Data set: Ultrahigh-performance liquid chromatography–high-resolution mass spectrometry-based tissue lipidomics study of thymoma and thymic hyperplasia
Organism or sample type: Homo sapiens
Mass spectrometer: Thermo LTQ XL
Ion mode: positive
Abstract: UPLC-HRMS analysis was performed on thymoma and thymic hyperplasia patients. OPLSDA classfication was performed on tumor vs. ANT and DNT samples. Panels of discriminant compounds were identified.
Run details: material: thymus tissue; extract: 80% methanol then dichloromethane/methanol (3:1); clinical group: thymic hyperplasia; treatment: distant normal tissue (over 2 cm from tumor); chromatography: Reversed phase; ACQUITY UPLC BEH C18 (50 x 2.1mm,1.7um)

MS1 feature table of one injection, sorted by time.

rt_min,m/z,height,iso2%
0.11,144.982,3.2e3,-
0.22,113.107,3.9e4,-
0.22,168.016,3.0e3,-
0.24,194.118,5.2e3,-
0.29,110.060,4.9e3,-
0.29,200.151,3.1e3,-
0.29,429.432,2.8e3,-
0.33,430.398,2.9e3,-
0.33,800.604,2.7e3,-
0.35,485.466,7.1e3,-
0.35,415.389,4.3e3,-
0.35,232.050,3.4e3,-
0.36,452.384,1.1e4,-
0.36,198.285,6.9e3,-
0.36,428.336,3.3e3,-
0.36,482.368,3.0e3,-
0.36,966.086,2.6e3,-
0.38,116.081,6.2e3,-
0.40,429.367,3.8e3,-
0.40,384.369,3.4e3,-
0.42,332.331,2.2e4,-
0.42,336.326,5.5e3,-
0.42,675.674,4.6e3,-
0.42,767.687,3.7e3,-
0.42,846.228,3.2e3,-
0.44,358.368,3.9e4,-
0.44,412.378,1.3e4,-
0.44,382.332,1.3e4,50
0.44,356.316,6.6e3,-
0.44,429.437,4.2e3,-
0.44,385.362,3.4e3,-
0.44,860.897,3.1e3,-
0.44,890.253,2.7e3,-
0.45,388.393,5.9e3,-
0.45,431.418,2.8e3,-
0.45,471.415,2.8e3,-
0.45,434.323,2.7e3,-
0.47,650.394,1.9e4,-
0.47,694.422,1.5e4,-
0.47,672.407,1.4e4,-
0.47,584.354,1.4e4,-
0.47,296.215,1.2e4,-
0.47,443.394,9.5e3,-
0.47,716.433,9.4e3,-
0.47,540.329,9.0e3,-
0.47,738.448,8.9e3,-
0.47,443.420,6.0e3,-
0.47,875.242,2.8e3,-
0.49,628.381,1.8e4,-
0.49,606.369,1.4e4,-
0.49,562.342,1.1e4,-
0.49,760.458,5.0e3,-
0.49,648.378,4.5e3,-
0.49,496.304,4.0e3,-
0.51,393.209,4.6e4,-
0.51,132.077,4.6e4,-
0.51,168.123,4.5e4,-
0.51,141.113,2.8e4,-
0.51,564.358,2.3e4,-
0.51,106.086,2.1e4,-
0.51,372.259,2.0e4,-
0.51,158.154,1.1e4,-
0.51,415.168,8.4e3,-
0.51,416.285,8.3e3,-
0.51,604.352,6.8e3,-
0.51,652.409,5.4e3,-
0.51,156.138,5.4e3,-
0.51,338.327,4.7e3,-
0.52,173.079,4.0e4,-
0.52,306.264,4.0e4,-
0.52,453.208,3.5e4,-
0.52,422.303,3.4e4,-
0.52,151.097,2.8e4,-
0.52,166.087,2.7e4,-
0.52,289.163,2.1e4,-
0.52,159.028,2.0e4,-
0.52,198.128,1.9e4,-
0.52,233.079,1.9e4,-
0.52,258.111,1.6e4,-
0.52,175.002,1.6e4,-
0.52,270.192,1.5e4,-
0.52,290.212,1.4e4,-
0.52,437.235,1.3e4,-
0.52,368.149,1.3e4,-
0.52,298.223,1.3e4,-
0.52,327.202,1.3e4,-
0.52,292.181,1.2e4,-
0.52,257.223,1.2e4,-
0.52,608.383,1.2e4,-
0.52,209.138,1.2e4,-
0.52,173.107,1.1e4,-
0.52,187.144,9.7e3,-
0.52,196.154,9.7e3,-
0.52,384.334,9.7e3,-
0.52,231.121,9.7e3,-
0.52,253.165,7.7e3,-
0.52,126.022,7.0e3,-
0.52,188.129,6.7e3,-
0.52,481.260,6.0e3,-
0.52,413.265,5.4e3,-
0.54,114.091,4.3e4,-
0.54,251.186,3.1e4,-
0.54,273.168,1.8e4,-
0.54,497.234,1.5e4,-
0.54,273.254,1.4e4,-
0.54,200.165,1.2e4,-
0.54,134.063,1.2e4,-
0.54,316.176,8.6e3,-
0.54,102.129,8.3e3,-
0.54,342.248,7.9e3,-
0.54,541.261,5.7e3,-
0.54,148.657,5.4e3,-
0.54,194.139,4.2e3,-
0.55,244.192,2.2e4,-
0.55,479.358,1.9e4,-
0.55,186.149,1.7e4,-
0.55,214.180,1.5e4,-
0.55,284.238,1.4e4,-
0.55,243.207,1.2e4,-
0.55,610.431,8.9e3,-
0.55,274.202,6.7e3,-
0.55,105.042,5.2e3,-
0.55,193.144,4.8e3,-
0.55,158.118,4.3e3,-
0.57,421.330,3.1e4,-
0.57,460.253,3.0e4,-
0.57,474.284,2.8e4,-
0.57,773.490,2.7e4,-
0.57,421.303,2.6e4,-
0.57,518.309,2.5e4,-
0.57,410.159,2.4e4,-
0.57,334.295,2.0e4,-
0.57,839.356,1.7e4,-
0.57,393.231,1.6e4,-
0.57,227.128,1.3e4,-
0.57,250.179,7.0e3,-
0.57,632.415,6.2e3,-
0.58,789.465,3.9e4,-
0.58,435.332,2.5e4,-
0.58,433.253,2.3e4,-
0.58,824.598,1.9e4,-
0.58,840.356,1.6e4,-
0.58,432.286,1.4e4,-
0.58,190.126,1.2e4,-
0.58,824.615,1.1e4,-
0.58,474.259,1.1e4,-
0.60,868.389,3.5e4,-
0.60,488.299,3.3e4,-
0.60,200.152,3.2e4,-
0.60,851.395,2.5e4,-
0.60,773.504,2.1e4,-
0.60,789.480,2.0e4,-
0.60,1171.819,1.7e4,-
0.60,660.446,1.7e4,-
0.60,460.292,1.6e4,-
0.60,818.409,1.5e4,-
0.60,105.331,1.0e4,-
0.60,260.259,1.0e4,-
0.60,394.195,9.7e3,-
0.60,198.365,7.9e3,-
0.60,309.228,6.4e3,-
0.60,460.315,5.7e3,-
0.61,732.503,3.7e4,-
0.61,693.549,3.5e4,-
0.61,200.150,2.9e4,-
0.61,751.509,2.6e4,-
0.61,108.061,1.8e4,-
0.61,800.594,1.7e4,-
0.61,422.331,1.1e4,-
0.61,135.080,1.0e4,-
0.61,851.411,1.0e4,-
0.61,176.110,1.0e4,-
0.61,293.172,9.7e3,-
0.61,338.323,8.6e3,-
0.61,198.203,8.5e3,-
0.61,503.310,8.5e3,-
0.61,291.180,8.3e3,-
0.63,393.263,4.5e4,-
0.63,644.451,4.2e4,-
0.63,116.053,3.4e4,-
0.63,641.534,2.8e4,-
0.63,275.284,2.6e4,-
0.63,433.227,2.0e4,-
0.63,1024.776,2.0e4,-
0.63,429.388,1.8e4,-
0.63,376.250,1.6e4,-
0.63,265.087,1.6e4,-
0.63,377.253,1.5e4,-
0.63,966.119,1.5e4,-
0.63,338.330,1.2e4,-
0.63,115.069,1.1e4,-
0.63,463.363,9.8e3,-
0.63,315.471,9.3e3,-
0.63,447.332,8.6e3,-
0.63,283.548,7.7e3,-
0.63,169.123,6.8e3,-
0.63,262.254,6.0e3,-
0.64,198.285,4.5e4,-
0.64,483.248,3.1e4,-
0.64,432.268,3.0e4,-
0.64,409.281,2.2e4,-
0.64,273.494,2.1e4,-
0.64,502.278,2.1e4,-
0.64,605.499,2.0e4,-
0.64,763.991,1.6e4,-
0.64,302.168,1.5e4,-
0.64,693.562,1.5e4,-
0.64,432.176,1.3e4,-
0.64,618.316,1.2e4,-
0.64,177.128,1.2e4,-
0.64,600.423,1.1e4,-
0.64,241.532,1.1e4,-
0.64,829.529,1.0e4,-
0.64,421.287,9.2e3,-
0.64,488.263,9.1e3,-
0.64,524.858,9.1e3,-
0.64,318.318,8.7e3,-
0.64,421.343,8.1e3,-
0.64,633.415,7.8e3,-
0.66,432.208,2.6e4,-
0.66,741.477,2.0e4,-
0.66,785.504,1.6e4,-
0.66,460.238,1.6e4,-
0.66,274.223,1.5e4,-
0.66,446.253,1.5e4,-
0.66,807.517,1.2e4,-
0.66,437.175,1.2e4,-
0.66,244.228,1.1e4,-
0.66,544.404,1.1e4,-
0.66,274.232,1.1e4,-
0.66,302.174,9.7e3,-
0.66,256.254,9.6e3,-
0.66,793.132,8.7e3,-
0.66,272.223,8.1e3,-
0.67,460.260,3.6e4,-
0.67,353.985,2.4e4,-
0.67,704.485,2.4e4,-
0.67,456.351,2.2e4,-
0.67,697.450,1.5e4,-
0.67,421.332,1.3e4,-
0.67,460.301,1.3e4,-
0.67,631.914,7.5e3,-
0.67,200.237,7.3e3,-
0.67,194.060,6.4e3,-
0.69,345.204,3.8e4,-
0.69,412.326,3.4e4,-
0.69,186.221,2.4e4,-
0.69,450.203,2.3e4,-
0.69,763.489,1.9e4,-
0.69,500.378,1.8e4,-
0.69,719.463,1.6e4,-
0.69,400.051,1.6e4,-
0.69,355.981,1.5e4,-
0.69,653.929,1.5e4,-
0.69,699.527,1.2e4,-
0.69,354.983,1.1e4,-
0.69,385.270,1.0e4,-
0.69,280.243,9.6e3,-
0.69,452.201,9.5e3,-
0.69,653.424,9.3e3,-
0.69,288.014,8.9e3,-
0.69,686.461,8.8e3,-
0.69,170.097,8.6e3,-
0.69,609.399,7.6e3,-
0.70,665.535,4.4e4,-
0.70,329.230,3.7e4,-
0.70,244.264,2.9e4,-
0.70,294.207,2.7e4,-
0.70,675.438,1.7e4,-
0.70,227.165,1.1e4,-
0.72,285.204,1.6e4,-
0.72,397.200,1.6e4,-
0.72,341.243,8.2e3,-
0.72,402.047,8.1e3,-
0.73,338.290,2.8e4,-
0.73,564.294,9.5e3,-
0.73,664.460,8.5e3,-
0.73,294.243,8.1e3,-
0.73,342.300,7.0e3,-
0.73,708.490,6.9e3,-
0.73,628.457,5.5e3,-
0.75,317.115,4.3e4,-
0.75,576.409,3.7e4,-
0.75,314.342,3.3e4,-
0.75,366.285,2.4e4,-
0.75,528.409,1.9e4,-
0.75,258.279,1.9e4,-
0.75,376.321,1.9e4,-
0.75,620.435,1.7e4,-
0.75,286.274,1.7e4,-
0.75,294.264,1.6e4,-
0.75,267.173,1.5e4,-
0.75,328.357,1.4e4,-
0.75,265.144,1.3e4,-
0.75,307.243,1.2e4,-
0.75,245.175,9.0e3,-
0.75,269.248,8.8e3,-
0.75,572.436,8.7e3,-
0.75,318.241,6.2e3,-
0.76,322.259,3.9e4,-
0.76,341.316,3.2e4,-
0.76,259.191,2.5e4,-
0.76,134.063,2.4e4,-
0.76,200.153,1.4e4,-
0.76,370.331,9.1e3,-
0.76,465.260,6.6e3,-
0.76,240.269,6.5e3,-
0.76,280.169,6.1e3,-
0.78,389.111,3.0e4,13
0.78,810.556,2.9e4,-
0.78,472.362,2.5e4,-
0.78,484.383,2.0e4,-
0.78,854.582,1.9e4,-
0.78,406.138,1.5e4,-
0.78,272.296,1.4e4,-
0.78,204.175,9.7e3,-
0.78,429.367,9.0e3,-
0.78,390.336,8.7e3,-
0.78,392.315,7.1e3,-
0.78,703.210,6.5e3,-
0.78,898.607,5.4e3,-
0.78,398.362,4.8e3,-
0.78,480.333,4.4e3,-
0.78,144.102,3.6e3,-
0.79,368.425,2.2e4,-
0.79,284.295,1.9e4,-
0.79,383.279,8.8e3,-
0.79,405.260,8.4e3,-
0.79,366.206,8.1e3,-
0.79,357.261,7.6e3,-
0.79,276.218,7.1e3,-
0.79,614.446,4.6e3,-
0.81,300.290,4.1e4,-
0.81,354.337,2.2e4,-
0.81,562.318,2.1e4,-
0.81,332.280,1.3e4,-
0.81,502.291,8.6e3,-
0.81,448.289,7.3e3,-
0.81,486.341,7.2e3,-
0.81,966.064,5.6e3,-
0.81,372.347,5.3e3,-
0.81,312.253,5.0e3,-
0.83,313.235,4.2e4,-
0.83,287.222,3.7e4,-
0.83,284.332,3.2e4,-
0.83,418.388,3.1e4,-
0.83,520.338,3.0e4,-
0.83,329.209,2.3e4,-
0.83,200.155,1.1e4,-
0.83,269.209,9.9e3,-
0.83,534.284,9.5e3,-
0.83,338.329,8.3e3,-
0.83,398.231,6.9e3,-
0.83,442.315,6.7e3,-
0.83,373.234,6.4e3,-
0.84,478.292,3.1e4,-
0.84,304.249,2.6e4,-
0.84,444.403,1.8e4,-
0.84,352.318,9.7e3,-
0.84,454.372,6.5e3,-
0.84,732.546,6.0e3,-
0.84,126.055,3.8e3,-
0.86,343.332,4.5e4,-
0.86,576.331,3.5e4,-
0.86,366.322,2.9e4,21
0.86,353.121,1.7e4,-
0.86,410.347,1.4e4,-
0.86,486.377,1.2e4,-
0.86,644.492,1.0e4,-
0.86,531.272,9.6e3,-
0.86,276.233,9.2e3,-
0.86,246.222,7.6e3,-
0.86,506.286,5.8e3,-
0.86,485.466,4.7e3,-
0.86,618.282,4.2e3,-
0.86,236.113,3.8e3,-
0.86,214.181,3.4e3,-
0.87,463.130,3.1e4,-
0.87,350.290,3.0e4,-
0.87,556.440,2.3e4,-
0.87,384.338,1.7e4,-
0.87,398.326,1.7e4,-
0.87,442.352,1.5e4,-
0.87,382.331,1.5e4,-
0.87,481.154,1.4e4,-
0.87,508.187,1.3e4,-
0.87,600.466,1.2e4,-
0.87,631.609,1.2e4,-
0.87,532.528,1.2e4,-
0.87,726.564,1.1e4,-
0.87,688.519,9.5e3,-
0.87,516.388,7.3e3,-
0.87,151.036,7.2e3,-
0.87,429.393,6.8e3,-
0.87,485.287,6.3e3,-
0.87,560.414,6.3e3,-
0.87,252.233,5.6e3,-
0.87,326.269,5.6e3,-
0.87,904.928,5.6e3,-
0.87,443.420,5.5e3,-
